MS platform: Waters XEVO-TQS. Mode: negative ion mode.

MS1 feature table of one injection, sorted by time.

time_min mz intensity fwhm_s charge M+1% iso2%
4.48 168.627 1.0e6 42 - - -
4.52 186.745 1.3e6 18 - - -
4.52 187.193 1.3e6 66 - - -
4.52 157.103 1.2e6 29 - - -
4.52 123.683 8.8e5 18 - - -
4.52 266.897 8.1e5 32 - - -
4.57 233.031 1.5e6 26 - - -
4.57 201.278 1.0e6 16 - - -
4.57 325.217 9.4e5 18 - - -
4.57 157.039 9.3e5 26 - - -
4.61 187.257 1.1e6 58 - - -
4.61 266.513 1.0e6 26 - - -
4.61 211.073 9.8e5 18 - - -
4.66 116.704 1.5e6 40 - - -
4.66 137.192 1.3e6 40 - - -
4.66 200.958 1.2e6 82 - - -
4.66 340.773 1.2e6 26 - - -
4.66 152.045 1.1e6 47 - - -
4.70 216.450 9.5e5 34 - - -
4.74 256.206 1.6e6 53 - - -
4.74 264.977 1.5e6 34 - - -
4.74 165.874 1.1e6 32 - - -
4.74 125.796 9.9e5 21 - - -
4.74 166.258 9.6e5 26 - - -
4.79 168.947 1.4e6 24 - - -
4.79 340.645 1.2e6 29 - - -
4.79 256.014 1.1e6 26 - - -
4.79 498.887 1.1e6 29 - - -
4.79 340.581 1.0e6 26 - - -
4.83 118.817 1.4e6 18 - - -
4.83 156.975 1.4e6 29 - - -
4.83 118.753 1.3e6 32 - - -
4.83 498.311 1.0e6 47 - - -
4.88 284.438 9.5e5 24 - - -
4.88 154.990 9.0e5 24 - - -
4.88 158.832 6.2e5 18 - - -
4.92 498.503 1.6e6 18 - - -
4.92 341.093 1.6e6 58 - - -
4.92 477.699 1.5e6 37 - - -
4.92 451.070 1.5e6 11 - - -
4.92 498.695 1.3e6 37 - - -
4.92 88.534 1.1e6 34 - - -
4.96 152.237 1.0e6 29 - - -
4.96 168.691 1.0e6 24 - - -
4.96 135.975 9.6e5 34 - - -
5.01 451.582 1.5e6 37 - - -
5.01 186.937 1.3e6 53 - - -
5.01 269.074 1.3e6 29 - - -
5.01 123.811 1.1e6 32 - - -
5.01 233.096 9.5e5 21 - - -
5.05 173.236 1.5e6 61 - - -
5.05 92.759 1.4e6 24 - - -
5.05 340.581 1.4e6 24 - - -
5.05 156.655 8.3e5 40 - - -
5.09 200.894 1.5e6 150 - - -
5.09 115.232 1.3e6 47 - - -
5.09 114.464 1.1e6 16 - - -
5.09 186.745 1.0e6 26 - - -
5.09 269.330 9.0e5 29 - - -
5.14 116.576 1.4e6 34 - - -
5.14 451.518 1.4e6 40 - - -
5.14 200.765 1.0e6 29 - - -
5.18 201.022 1.5e6 53 - - -
5.18 341.285 1.4e6 58 - - -
5.18 265.233 1.4e6 32 - - -
5.18 267.154 1.2e6 21 - - -
5.18 137.320 1.0e6 45 - - -
5.18 187.001 9.3e5 32 - - -
5.18 214.786 7.1e5 18 - - -
5.23 168.755 1.3e6 55 - - -
5.23 256.334 1.3e6 11 - - -
5.23 268.882 1.2e6 11 - - -
5.23 92.631 1.2e6 45 - - -
5.23 128.101 1.2e6 24 - - -
5.23 232.903 1.0e6 50 - - -
5.23 255.886 9.8e5 26 - - -
5.23 367.083 8.9e5 13 - - -
5.27 120.610 1.5e6 61 - - -
5.27 165.426 1.4e6 16 - - -
5.27 269.138 1.3e6 24 - - -
5.27 264.785 1.0e6 21 - - -
5.27 92.823 9.7e5 34 - - -
5.27 59.786 9.7e5 29 - - -
5.31 89.238 1.6e6 32 - - -
5.31 128.037 1.3e6 40 - - -
5.31 89.302 1.1e6 21 - - -
5.31 341.157 8.2e5 16 - - -
5.36 340.709 1.5e6 34 - - -
5.36 173.300 1.2e6 29 - - -
5.36 266.705 6.8e5 16 - - -
5.40 123.939 1.5e6 37 - - -
5.40 119.201 1.5e6 55 - - -
5.40 187.129 1.4e6 58 - - -
5.40 128.165 1.1e6 47 - - -
5.40 266.833 1.1e6 24 - - -
5.45 479.107 1.4e6 24 - - -
5.49 340.645 1.6e6 21 - - -
5.49 256.014 1.3e6 42 - - -
5.49 201.150 1.2e6 50 - - -
5.49 256.078 1.2e6 34 - - -
5.49 293.017 8.9e5 13 - - -
5.53 265.169 1.4e6 24 - - -
5.53 157.231 8.7e5 32 - - -
5.58 92.952 1.6e6 26 - - -
5.58 264.849 1.2e6 42 - - -
5.58 154.990 1.2e6 26 - - -
5.58 127.781 8.1e5 16 - - -
5.62 117.153 1.4e6 26 - - -
5.62 451.198 1.3e6 63 - - -
5.62 154.862 1.2e6 24 - - -
5.62 157.039 8.5e5 53 - - -
5.62 155.054 8.2e5 18 - - -
5.67 498.951 1.4e6 34 - - -
5.67 152.301 9.7e5 18 - - -
5.67 265.233 6.7e5 24 - - -
5.67 155.182 6.4e5 21 - - -
5.71 264.721 1.3e6 53 - - -
5.71 267.218 8.8e5 32 - - -
5.71 118.625 8.3e5 29 - - -
5.75 135.847 1.3e6 47 - - -
5.75 168.883 1.0e6 45 - - -
5.75 124.003 1.0e6 32 - - -
5.75 60.043 8.5e5 26 - - -
5.80 89.174 1.3e6 18 - - -
5.80 158.896 1.0e6 37 - - -
5.80 135.719 7.5e5 24 - - -
5.84 169.011 1.1e6 34 - - -
5.89 200.894 1.5e6 45 - - -
5.89 210.945 1.3e6 53 - - -
5.89 200.637 1.2e6 16 - - -
5.89 165.938 1.1e6 29 - - -
5.89 135.783 1.1e6 26 - - -
5.89 292.889 9.6e5 13 - - -
5.89 92.888 5.3e5 13 - - -
5.93 93.144 1.3e6 29 - - -
5.93 201.278 1.2e6 21 - - -
5.93 126.052 1.2e6 40 - - -
5.93 136.040 7.4e5 21 - - -
5.97 498.439 1.5e6 42 - - -
5.97 173.300 1.4e6 47 - - -
5.97 450.942 1.4e6 29 - - -
5.97 340.773 1.2e6 61 - - -
5.97 88.790 1.1e6 24 - - -
5.97 194.876 1.0e6 16 - - -
5.97 255.886 7.6e5 26 - - -
6.02 119.201 1.6e6 24 - - -
6.02 118.881 1.5e6 126 - - -
6.02 114.464 1.3e6 34 - - -
6.02 252.813 1.1e6 16 - - -
6.02 159.024 9.5e5 29 - - -
6.06 120.610 1.5e6 21 - - -
6.06 168.755 1.0e6 29 - - -
6.06 227.014 6.6e5 24 - - -
6.10 151.661 1.4e6 40 - - -
6.10 154.862 1.3e6 18 - - -
6.10 187.193 1.2e6 26 - - -
6.10 123.811 1.0e6 45 - - -
6.10 208.768 8.6e5 21 - - -
6.15 498.887 1.5e6 105 - - -
6.15 89.238 1.1e6 18 - - -
6.15 116.640 9.9e5 53 - - -
6.15 255.822 9.4e5 24 - - -
6.15 269.074 8.8e5 16 - - -
6.15 151.853 6.8e5 16 - - -
6.19 169.139 1.5e6 37 - - -
6.19 168.947 1.4e6 34 - - -
6.19 266.961 1.3e6 16 - - -
6.24 450.878 1.5e6 32 - - -
6.24 477.891 1.3e6 34 - - -
6.24 266.897 9.4e5 37 - - -
6.24 156.911 8.8e5 18 - - -
6.28 283.670 1.3e6 16 - - -
6.28 136.552 1.1e6 29 - - -
6.28 212.801 1.0e6 24 - - -
6.28 255.694 9.3e5 21 - - -
6.32 137.256 1.5e6 18 - - -
6.32 168.819 1.2e6 21 - - -
6.32 266.769 1.2e6 47 - - -
6.32 123.939 8.8e5 45 - - -
6.37 123.683 1.3e6 29 - - -
6.37 118.625 1.2e6 26 - - -
6.37 118.689 1.2e6 24 - - -
6.37 310.877 1.1e6 34 - - -
6.37 154.670 1.1e6 18 - - -
6.37 137.960 1.0e6 16 - - -
6.37 169.075 1.0e6 24 - - -
6.37 89.110 7.6e5 21 - - -
6.37 119.329 7.4e5 34 - - -
6.41 200.765 1.4e6 105 - - -
6.41 451.070 1.4e6 40 - - -
6.41 156.975 1.3e6 69 - - -
6.41 252.941 1.3e6 26 - - -
6.41 477.827 1.2e6 61 - - -
6.41 134.951 9.8e5 16 - - -
6.46 119.137 1.4e6 92 - - -
6.46 60.171 1.3e6 21 - - -
6.46 194.748 1.2e6 32 - - -
6.46 154.798 1.1e6 24 - - -
6.46 93.080 1.1e6 63 - - -
6.50 267.154 1.4e6 21 - - -
6.50 196.604 1.3e6 24 - - -
6.50 196.732 1.1e6 42 - - -
6.50 134.887 1.0e6 29 - - -
6.50 264.785 1.0e6 47 - - -
6.50 76.945 8.9e5 40 - - -
6.50 256.078 8.0e5 16 - - -
6.50 450.942 7.8e5 13 - - -
6.50 241.098 7.8e5 32 - - -
6.54 146.667 1.2e6 29 - - -
6.54 88.982 1.2e6 29 - - -
6.54 88.598 1.1e6 24 - - -
6.54 264.977 9.4e5 21 - - -
6.59 115.232 1.3e6 32 - - -
6.59 267.025 1.3e6 29 - - -
6.59 196.924 1.1e6 24 - - -
6.59 146.475 9.3e5 24 - - -
6.63 292.825 1.1e6 29 - - -
6.63 166.002 1.0e6 24 - - -
6.63 267.089 6.6e5 16 - - -
6.68 283.606 1.2e6 66 - - -
6.68 194.619 1.1e6 32 - - -
6.68 256.398 1.0e6 45 - - -
6.68 478.019 1.0e6 69 - - -
6.68 151.469 9.8e5 29 - - -
6.68 157.231 9.4e5 16 - - -
6.72 200.958 1.4e6 45 - - -
6.72 264.657 1.3e6 34 - - -
6.72 114.592 1.3e6 90 - - -
6.72 136.552 1.0e6 16 - - -
6.76 135.719 1.1e6 21 - - -
6.76 227.270 1.0e6 16 - - -
6.81 127.973 1.5e6 76 - - -
6.81 194.491 1.2e6 13 - - -
6.81 164.401 1.1e6 21 - - -
6.81 128.229 1.1e6 26 - - -
6.81 341.093 8.7e5 53 - - -
6.85 233.096 1.3e6 29 - - -
6.85 292.697 1.3e6 16 - - -
6.85 209.152 5.9e5 21 - - -
6.90 451.198 1.5e6 26 - - -
6.90 255.630 1.3e6 21 - - -
6.90 214.914 1.1e6 24 - - -
6.94 200.894 1.4e6 55 - - -
6.94 201.214 1.3e6 24 - - -
6.94 196.476 1.3e6 26 - - -
6.94 196.604 1.3e6 13 - - -
6.94 293.081 1.1e6 26 - - -
6.94 118.561 8.5e5 29 - - -
6.94 237.001 7.8e5 26 - - -
6.94 136.168 6.4e5 26 - - -
6.98 93.144 1.1e6 26 - - -
7.03 118.625 1.3e6 76 - - -
7.03 154.606 1.3e6 50 - - -
7.03 135.911 1.1e6 42 - - -
7.03 451.582 1.1e6 21 - - -
7.03 498.759 1.0e6 26 - - -
7.03 197.180 1.0e6 32 - - -
7.03 241.226 9.0e5 18 - - -
7.03 156.719 8.5e5 18 - - -
7.07 241.098 1.3e6 37 - - -
7.07 128.293 1.1e6 42 - - -
7.07 256.847 1.0e6 32 - - -
7.07 284.246 9.4e5 53 - - -
7.07 293.017 9.1e5 21 - - -
7.11 210.689 1.2e6 11 - - -
7.11 451.262 9.4e5 61 - - -
7.16 179.703 1.5e6 76 - - -
7.16 127.652 1.2e6 29 - - -
7.16 196.732 1.2e6 26 - - -
7.16 136.040 1.1e6 79 - - -
7.16 184.824 1.1e6 18 - - -
7.16 215.170 9.5e5 24 - - -
7.16 268.946 8.7e5 26 - - -
7.16 451.134 8.5e5 47 - - -
7.20 217.347 1.6e6 32 - - -
7.20 164.401 1.4e6 18 - - -
7.20 128.101 1.3e6 16 - - -
7.20 265.233 1.2e6 26 - - -
7.20 210.945 1.2e6 24 - - -
7.20 123.811 9.3e5 21 - - -
7.20 477.891 9.2e5 26 - - -
7.20 128.357 7.6e5 26 - - -
7.25 120.610 1.6e6 63 - - -
7.25 195.196 1.3e6 45 - - -
7.25 136.616 1.3e6 71 - - -
7.25 266.961 1.2e6 13 - - -
7.25 226.822 1.1e6 47 - - -
7.25 236.937 1.1e6 18 - - -
7.25 158.639 8.6e5 16 - - -
7.29 134.951 1.3e6 26 - - -
7.29 200.958 1.2e6 16 - - -
7.29 180.279 1.2e6 34 - - -
7.29 126.052 1.1e6 16 - - -
7.29 194.427 1.1e6 21 - - -
7.29 115.232 1.1e6 21 - - -
7.29 155.118 1.0e6 37 - - -
7.29 165.426 9.6e5 26 - - -
7.33 264.913 1.5e6 21 - - -
7.33 157.103 1.3e6 26 - - -
7.33 211.137 1.3e6 13 - - -
7.33 240.650 9.3e5 21 - - -
7.33 187.065 8.7e5 24 - - -
7.38 236.809 1.2e6 16 - - -
7.38 256.975 1.2e6 34 - - -
7.38 77.137 6.4e5 21 - - -
7.42 116.897 1.5e6 124 - - -
7.42 169.075 1.4e6 21 - - -
7.42 478.083 1.0e6 29 - - -
7.42 169.011 9.0e5 18 - - -
7.47 141.289 1.5e6 55 - - -
7.47 208.576 1.5e6 40 - - -
7.47 286.359 1.2e6 24 - - -
7.47 208.512 1.1e6 42 - - -
7.47 293.209 1.1e6 11 - - -
7.51 116.704 1.5e6 71 - - -
7.51 266.769 1.2e6 55 - - -
7.51 209.024 1.2e6 55 - - -
7.55 216.386 8.3e5 13 - - -
7.55 288.984 7.0e5 21 - - -
7.60 128.037 1.3e6 113 - - -
7.60 116.640 1.2e6 50 - - -
7.60 120.546 7.4e5 16 - - -
7.64 208.768 1.3e6 63 - - -
7.64 174.901 1.3e6 26 - - -
7.64 174.773 1.1e6 71 - - -
7.69 451.454 1.5e6 21 - - -
7.73 232.775 1.5e6 42 - - -
7.73 208.896 1.3e6 50 - - -
7.77 127.973 1.4e6 108 - - -
7.77 477.891 1.3e6 34 - - -
7.77 233.224 1.3e6 45 - - -
7.77 477.955 9.3e5 42 - - -
7.82 265.297 1.6e6 50 - - -
7.82 88.790 1.2e6 32 - - -
7.82 156.719 1.1e6 32 - - -
7.86 478.339 1.3e6 29 - - -
7.86 180.087 1.2e6 24 - - -
7.86 269.074 8.4e5 21 - - -
7.86 251.085 7.7e5 26 - - -
7.91 214.978 1.5e6 24 - - -
7.91 156.783 8.0e5 21 - - -
7.95 200.958 1.1e6 29 - - -
7.95 150.445 1.0e6 45 - - -
7.99 254.606 1.5e6 40 - - -
7.99 224.965 1.5e6 45 - - -
7.99 216.514 1.5e6 50 - - -
7.99 283.606 1.1e6 24 - - -
7.99 225.157 1.0e6 18 - - -
7.99 175.093 8.6e5 24 - - -
7.99 96.921 6.8e5 16 - - -
7.99 211.073 6.0e5 16 - - -
8.04 174.581 1.1e6 29 - - -
8.04 137.320 9.4e5 16 - - -
8.04 234.824 5.9e5 26 - - -
8.08 292.697 1.3e6 42 - - -
8.08 173.941 1.0e6 29 - - -
8.08 266.961 9.8e5 32 - - -
8.08 89.110 8.4e5 26 - - -
8.08 137.256 7.9e5 29 - - -
8.12 293.145 1.2e6 18 - - -
8.12 97.177 1.2e6 26 - - -
8.12 117.217 1.1e6 13 - - -
8.12 184.760 9.1e5 53 - - -
8.12 288.728 8.2e5 13 - - -
8.17 128.229 1.4e6 50 - - -
8.17 127.588 1.0e6 16 - - -
8.17 115.232 6.7e5 18 - - -
8.21 137.192 1.6e6 42 - - -
8.21 196.540 1.6e6 50 - - -
8.21 250.765 1.4e6 61 - - -
8.21 141.353 1.2e6 21 - - -
8.21 449.661 1.2e6 24 - - -
8.21 118.497 1.1e6 66 - - -
8.21 174.645 9.1e5 34 - - -
8.21 256.526 8.0e5 32 - - -
8.26 118.753 1.6e6 53 - - -
8.26 136.872 1.6e6 76 - - -
8.26 197.308 1.5e6 26 - - -
8.26 232.455 1.4e6 76 - - -
8.26 286.615 1.4e6 63 - - -
8.26 88.726 9.7e5 13 - - -
8.26 221.124 8.4e5 21 - - -
8.26 266.897 7.1e5 21 - - -
8.30 184.952 1.4e6 21 - - -
8.30 264.913 1.3e6 45 - - -
8.30 478.083 1.3e6 18 - - -
8.30 286.359 1.2e6 34 - - -
8.30 97.049 1.1e6 29 - - -
8.30 201.278 7.3e5 18 - - -
8.34 265.361 1.5e6 42 - - -
8.34 250.637 1.4e6 16 - - -
8.34 313.822 1.4e6 69 - - -
8.34 255.566 1.3e6 34 - - -
8.34 256.718 1.0e6 16 - - -
8.34 249.100 8.6e5 16 - - -
8.39 150.509 1.3e6 42 - - -
8.39 251.149 1.3e6 50 - - -
8.39 154.414 1.1e6 13 - - -
8.39 180.087 1.0e6 26 - - -
8.39 93.208 8.2e5 26 - - -
